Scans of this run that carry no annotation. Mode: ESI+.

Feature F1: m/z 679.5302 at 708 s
strong (>30%): 679.5297
medium (5-30%): 607.3925 551.3312 184.0746
weak (<5%): 663.4554 495.2667 677.4124 552.3331 608.3987 664.4579 496.2766 439.1913 676.7878 553.3362 497.2721 609.4078

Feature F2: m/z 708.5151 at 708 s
strong (>30%): 607.3911 663.4562 551.3321 495.2695 608.3970 664.4612
medium (5-30%): 552.3329 496.2706 184.0734 708.5140 665.4727 609.3989 705.5511 439.2049 553.3362
weak (<5%): 497.2763 639.5072 705.4746 185.0773 706.5607 705.4067 610.4067

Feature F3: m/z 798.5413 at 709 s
strong (>30%): 619.4716 743.4637 184.0728 146.9816 739.4698
medium (5-30%): 620.4727 744.4709 798.5386 597.4923 615.4761 185.0760 740.4658 86.0972 313.2748 664.4623 136.0869 138.1004 598.5013 795.5544 616.4805 186.0777 487.2191

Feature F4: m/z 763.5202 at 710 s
strong (>30%): 184.0732 101.0712
medium (5-30%): 623.5046 624.5086 760.5884 185.0767
weak (<5%): 761.5892 625.5187 102.0739 385.2774 239.2364 701.4520 663.4514 59.0653 104.1089

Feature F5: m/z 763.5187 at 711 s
strong (>30%): 184.0734
medium (5-30%): 623.5049 101.0712 624.5073 185.0770
weak (<5%): 760.5890 761.5889 625.5123 701.4542 124.9990 385.2740 354.2819 577.4700 186.0782 313.2746

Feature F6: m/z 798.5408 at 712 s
strong (>30%): 619.4714 743.4644 146.9818 620.4748
medium (5-30%): 184.0730 744.4677 739.4687 597.4883 798.5433 740.4730 615.4767 313.2769 598.4941 86.0971
weak (<5%): 487.2245 616.4786 185.0770 621.4774 164.9923 741.4660 593.4863 239.2343

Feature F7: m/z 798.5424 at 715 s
strong (>30%): 619.4706 743.4644 146.9816 620.4742
medium (5-30%): 744.4692 597.4904 184.0735 739.4663 798.5439 86.0972 313.2745 598.4945 740.4724 615.4767
weak (<5%): 487.2227 164.9936 621.4814 478.3308 441.2347 147.9845 314.2750 185.0777

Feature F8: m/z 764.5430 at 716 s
strong (>30%): 184.0733
medium (5-30%): 623.5048 624.5090 185.0763
weak (<5%): 761.5941 124.9994 625.5143 762.5891 313.2767 761.5354 354.2786 702.4599 239.2303 186.0781

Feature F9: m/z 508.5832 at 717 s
strong (>30%): 508.5829
weak (<5%): 506.5642

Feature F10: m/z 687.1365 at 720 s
strong (>30%): 687.1357
medium (5-30%): 184.0746 685.4342
weak (<5%): 409.2645

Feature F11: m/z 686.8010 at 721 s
strong (>30%): 686.8030
medium (5-30%): 184.0734

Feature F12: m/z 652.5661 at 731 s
strong (>30%): 652.5657

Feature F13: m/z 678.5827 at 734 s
strong (>30%): 678.5812
medium (5-30%): 184.0714

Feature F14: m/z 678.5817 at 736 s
strong (>30%): 678.5786
medium (5-30%): 184.0725
weak (<5%): 675.5342

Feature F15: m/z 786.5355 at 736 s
strong (>30%): 184.0732
medium (5-30%): 185.0766 727.4644 186.0773 783.5693 786.5379 649.5198 146.9817 728.4710
weak (<5%): 603.4774 645.4857 164.0072 784.5718 743.4575 782.5552 604.4761 646.4895 744.4654 581.4918 650.5284 724.4982 729.4728

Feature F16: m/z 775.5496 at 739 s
strong (>30%): 184.0733
medium (5-30%): 385.2738
weak (<5%): 386.2766 390.2775 124.9995 185.0774 772.5193 729.4706 633.5240

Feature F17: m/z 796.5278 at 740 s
strong (>30%): 184.0738 619.4708 796.5266 753.4847 743.4637 146.9812 793.4952 754.4893
medium (5-30%): 655.5063 164.0084 185.0765 597.4841 120.9671 794.5005 656.5136 487.2239 792.4956 145.9984 739.4705
weak (<5%): 313.2764 755.4755 615.4840

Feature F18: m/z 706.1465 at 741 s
strong (>30%): 184.0730 706.1483
medium (5-30%): 704.5917 704.5305 438.2871

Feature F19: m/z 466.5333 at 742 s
strong (>30%): 466.5354
medium (5-30%): 464.5139

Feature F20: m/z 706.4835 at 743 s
strong (>30%): 706.4860 184.0729
medium (5-30%): 704.5966 704.5305 185.0779

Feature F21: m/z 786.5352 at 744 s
strong (>30%): 184.0729
medium (5-30%): 185.0757 727.4686 786.5369 146.9818 728.4683 783.5728 603.4763 186.0781 645.4861 649.5197 164.0073 784.6018
weak (<5%): 647.5057 743.4657 604.4794 782.5620 581.4963 646.4883 729.4701 120.9634 650.5304

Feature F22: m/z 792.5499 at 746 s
strong (>30%): 184.0731
medium (5-30%): 753.4822 649.5217 164.0071 655.5085 185.0767
weak (<5%): 650.5255 754.4803 120.9657 487.2239 633.5284 656.5119 790.5703 305.2852 648.5089 167.9811 146.9800 196.0742 125.0016 651.5250 789.5321 145.9968

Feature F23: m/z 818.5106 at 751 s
strong (>30%): 184.0729
medium (5-30%): 818.5076 816.6358 815.5354 759.4330
weak (<5%): 146.9794 185.0772 756.4708 814.5290 760.4346 632.4637 815.0400 104.1072 162.9556 86.0966 816.5498 631.4664 761.4368 385.2722 167.9777 676.5345 633.4824

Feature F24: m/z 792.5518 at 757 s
strong (>30%): 184.0730
medium (5-30%): 753.4814 164.0088 792.5490 655.5043 185.0771 649.5210
weak (<5%): 754.4828 196.0731 650.5275 120.9683 146.9804 487.2181 146.0001 656.5178 619.4653 648.5071 167.9821 633.5310 790.5754 651.5353 789.5237

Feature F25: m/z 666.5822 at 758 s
strong (>30%): 666.5801
medium (5-30%): 311.2956 283.2637 312.3009 510.5595

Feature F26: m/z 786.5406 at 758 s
strong (>30%): 184.0730
medium (5-30%): 727.4696 786.5403 185.0759 146.9807 728.4728 603.4776 186.0765 783.5692 784.6077 86.0976
weak (<5%): 604.4803 649.5115 645.4917 729.4760 581.4949 782.5693 743.4597 600.5107 125.0024 164.0058 724.4979

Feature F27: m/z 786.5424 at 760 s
strong (>30%): 184.0724
medium (5-30%): 727.4673 786.5386 185.0746 728.4702 186.0775 146.9815 603.4742 783.5656
weak (<5%): 581.4922 86.0967 784.5760 784.6066 649.5191 164.0061 604.4761 782.5624 729.4692 645.4761 124.9976 647.5073 164.9932

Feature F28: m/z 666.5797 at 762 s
strong (>30%): 666.5801
weak (<5%): 311.2938 312.3085

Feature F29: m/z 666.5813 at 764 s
strong (>30%): 666.5813
weak (<5%): 311.2963 283.2639

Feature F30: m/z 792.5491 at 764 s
strong (>30%): 184.0727
medium (5-30%): 753.4829 792.5547 185.0766 164.0079 655.5087 649.5152
weak (<5%): 754.4938 120.9648 196.0744 146.9801 743.4681 790.5752 619.4689 780.5601 650.5219 487.2202 656.5039 145.9982 124.9987 781.5576 789.5315

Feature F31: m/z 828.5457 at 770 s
strong (>30%): 184.0729
medium (5-30%): 828.5480 645.4888 769.4751 146.9808 646.4833 770.4808 643.4713 826.5371 647.4972 767.4774
weak (<5%): 771.4974 125.0039 185.0757 623.4952 768.4608 644.4771

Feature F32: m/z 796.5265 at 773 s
strong (>30%): 619.4696 184.0728 743.4615 146.9808 796.5197 753.4826 164.0075
medium (5-30%): 754.4852 655.5071 597.4863 487.2197 120.9656 185.0746 656.5095 313.2758 86.0974 793.4949 793.5556 164.9913 145.9965 633.5229 739.4693

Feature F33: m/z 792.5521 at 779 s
strong (>30%): 184.0727
medium (5-30%): 753.4808 792.5546 185.0749 649.5207 655.5085
weak (<5%): 164.0081 146.9819 487.2223 196.0744 780.5507 790.5714 651.5390 754.4797 650.5225 124.9990 120.9662 633.5174 145.9975 743.4612 619.4672 86.0965

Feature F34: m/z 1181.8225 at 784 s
strong (>30%): 184.0725 802.5372 780.5536 803.5394
medium (5-30%): 781.5586 743.4631 619.4689 744.4668 804.5425 185.0774 782.5641 620.4678
weak (<5%): 786.5410 783.5638 146.9808 727.4547 828.5669 597.4862 805.5475 86.0978 794.5872 598.4920

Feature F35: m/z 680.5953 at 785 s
strong (>30%): 680.5958
medium (5-30%): 184.0738
weak (<5%): 677.4244

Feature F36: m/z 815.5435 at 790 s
strong (>30%): 184.0728
medium (5-30%): 753.4830 812.5551 146.9811 754.4869 813.5598 629.4909 769.4758 645.4860 802.5367 630.4951 619.4697
weak (<5%): 755.4810 185.0759 743.4622 770.4789 631.4709 86.0965 607.5101 646.4890 757.4773 633.4850

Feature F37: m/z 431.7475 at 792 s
strong (>30%): 184.0727 163.0152 124.9991
medium (5-30%): 419.2555 189.0021 86.0970 154.9980 191.0051 166.9971 169.0139 140.9844 205.0171 177.0208 181.0209 157.0153 199.0013 142.9986 130.9978 174.9892 201.0005 153.9913 217.0188

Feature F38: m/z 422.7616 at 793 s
strong (>30%): 367.1940
medium (5-30%): 368.1972 163.0147 124.9991 419.2557 184.0735 385.2050 331.2155 86.0968
weak (<5%): 341.1777 181.0251 313.2039 369.1999 420.2591 227.0583 386.2078 198.9681 371.1853 267.0895 209.0467 339.2232 249.0772

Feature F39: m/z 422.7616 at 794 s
strong (>30%): 367.1937
medium (5-30%): 368.1965 163.0152 124.9990 86.0965 385.2030 184.0726 419.2543 331.2147 341.1799
weak (<5%): 369.1974 181.0255 313.2042 227.0580 386.2077 216.9759 371.1884 420.2603 267.0895 295.1932 166.0617 342.1820

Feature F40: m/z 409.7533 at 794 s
strong (>30%): 341.1784
medium (5-30%): 342.1815 359.1886 163.0152 367.1948 124.9991 184.0721 331.2165 86.0975
weak (<5%): 181.0240 368.1987 360.1867 313.2056 343.1846 241.0740 183.0359 345.1711 172.9544 137.0004 332.2155 85.1022 198.9662

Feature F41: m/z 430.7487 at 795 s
strong (>30%): 184.0722 163.0145 124.9989 367.1951 86.0970 383.1680 419.2550
medium (5-30%): 191.0007 382.1703 189.0040 181.0215 155.0017 167.0006 140.9836 420.2642 229.0006 143.0042 217.0172 153.9916 368.1959 164.9979 169.0142

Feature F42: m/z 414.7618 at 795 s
strong (>30%): 367.1946
medium (5-30%): 368.1978 125.0002 163.0156 184.0734 104.1062 369.2060 385.2005
weak (<5%): 339.2194 86.0976 341.1786 351.2169 345.1682 343.1968 357.1500 352.2213 190.9604 180.9542 353.2163 383.1629 216.9777 181.0281

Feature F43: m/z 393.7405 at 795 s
strong (>30%): 367.1938
medium (5-30%): 368.1968 190.9611 136.9312 154.9404 172.9526 181.0362 341.1843 385.2040 184.0743
weak (<5%): 343.1965

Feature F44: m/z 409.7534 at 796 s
strong (>30%): 341.1783
medium (5-30%): 342.1815 359.1908 163.0144 367.1944 124.9988 184.0731 86.0979 331.2148 343.1865
weak (<5%): 360.1921 181.0252 241.0723 368.1966 216.9795 190.9626 313.2021 198.9673 202.0518 162.9480 251.0964 332.2137

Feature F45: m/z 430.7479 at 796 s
strong (>30%): 184.0718 163.0150 124.9987 367.1927 86.0966 383.1690 181.0264 419.2588
medium (5-30%): 165.0005 384.1676 227.0522 154.9998 189.0059 382.1736 140.9833 179.0134 225.0203 215.0105 146.9930 368.1965 192.9937 213.0211

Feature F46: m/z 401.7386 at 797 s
strong (>30%): 367.1950
medium (5-30%): 368.1993 339.2213 341.1777 115.9629 385.2083 163.0133 373.9636 393.9713 117.9566 343.1935 133.9705 151.9830 124.9977 229.9173 369.2057 357.2260 116.9642 136.9272 184.0790
weak (<5%): 135.9714 190.9658

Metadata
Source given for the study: food metagenome
Mass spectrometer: maXis
Extract: ethanol-water
Material: food
Method: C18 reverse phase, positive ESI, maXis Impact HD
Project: GFOP - Food - Plate1-26;28
Tags: Food, Global FoodOmics, GFOP, Beverage
